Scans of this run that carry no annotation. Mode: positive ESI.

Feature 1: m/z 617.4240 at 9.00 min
157.0993 12
324.1378 17
332.2358 13
344.2145 30
380.1646 13
458.2823 15
459.3005 16
461.3096 13
476.2983 18
506.3432 12
530.3110 26
548.3165 51
574.3454 17
617.4199 100

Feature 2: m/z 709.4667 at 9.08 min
158.9678 5
174.9357 5
226.9587 5
234.1448 5
297.8296 4
369.6517 5
421.2424 5
421.9698 5
437.1867 5
535.2853 6
552.8141 6
593.4852 5
707.4487 8
709.4612 100

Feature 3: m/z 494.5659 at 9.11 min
146.9993 7
185.0121 7
226.9505 12
262.8927 7
338.1535 8
357.1820 7
403.6979 7
411.2388 9
424.2270 8
449.2555 8
459.7870 7
476.3687 7
492.3914 7
494.5658 100

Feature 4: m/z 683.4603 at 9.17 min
181.1206 9
215.1502 9
322.2452 11
339.2773 10
344.2159 46
345.2266 14
362.2298 37
397.0545 10
409.4398 10
572.3962 10
633.4549 9
664.7287 10
681.8741 9
683.4573 100

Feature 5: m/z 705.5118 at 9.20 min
138.0538 27
158.9677 39
220.9422 21
226.9509 30
236.9795 28
288.9119 21
336.2480 25
384.2269 26
385.2686 26
535.4279 21
568.9100 25
635.3837 24
667.4232 32
705.5052 100

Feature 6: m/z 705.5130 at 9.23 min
169.9879 21
212.1359 19
226.9499 23
291.1964 21
295.9467 16
369.2000 16
373.2687 16
385.2138 15
432.1407 16
478.1972 16
635.1427 18
667.4200 17
668.4218 17
705.5128 100

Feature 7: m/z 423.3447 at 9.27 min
111.1261 5
168.0786 4
170.9992 4
205.1535 5
216.9185 7
288.9233 13
292.1216 4
299.1884 6
319.1649 5
340.1394 4
353.0967 4
379.1255 4
415.1825 4
423.3447 100

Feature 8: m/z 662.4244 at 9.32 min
324.1424 17
336.1409 56
337.1500 19
362.9337 10
380.1679 15
408.1620 82
409.1678 29
410.1694 14
476.3323 14
537.2864 11
591.4063 15
621.0694 11
660.4134 12
662.4255 100

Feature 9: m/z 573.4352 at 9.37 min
231.0404 8
265.8666 8
275.2047 7
306.2669 8
322.2342 9
332.8817 8
351.0396 8
363.1497 7
412.2401 8
532.7986 8
552.3807 8
552.4274 7
570.5413 10
573.4277 100

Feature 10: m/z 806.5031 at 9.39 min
200.9568 5
226.9554 5
308.1458 7
313.2694 5
324.1442 5
380.1677 16
382.1695 6
476.2988 10
523.6102 7
530.2990 10
548.3199 48
549.3232 19
550.3248 5
806.5047 100

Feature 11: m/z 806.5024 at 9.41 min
226.9507 5
308.1387 5
324.1388 4
380.1653 15
381.1655 4
393.3480 4
458.2864 8
476.2985 10
531.3759 4
548.3198 62
549.3245 25
550.3320 5
790.5139 4
806.5012 100

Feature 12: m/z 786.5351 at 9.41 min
167.1436 5
226.9490 10
304.2314 7
516.3119 6
610.5010 54
611.5070 13
612.5142 7
678.8076 6
748.5140 6
749.5001 9
766.5055 34
767.5129 25
768.5231 10
786.5342 100

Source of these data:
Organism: Cyanobacteria
Acquired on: maXis
Preparation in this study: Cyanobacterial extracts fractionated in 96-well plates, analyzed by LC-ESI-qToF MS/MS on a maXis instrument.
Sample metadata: method: LC-ESI-qToF MS/MS, maXis
Study: Cyanobacteria
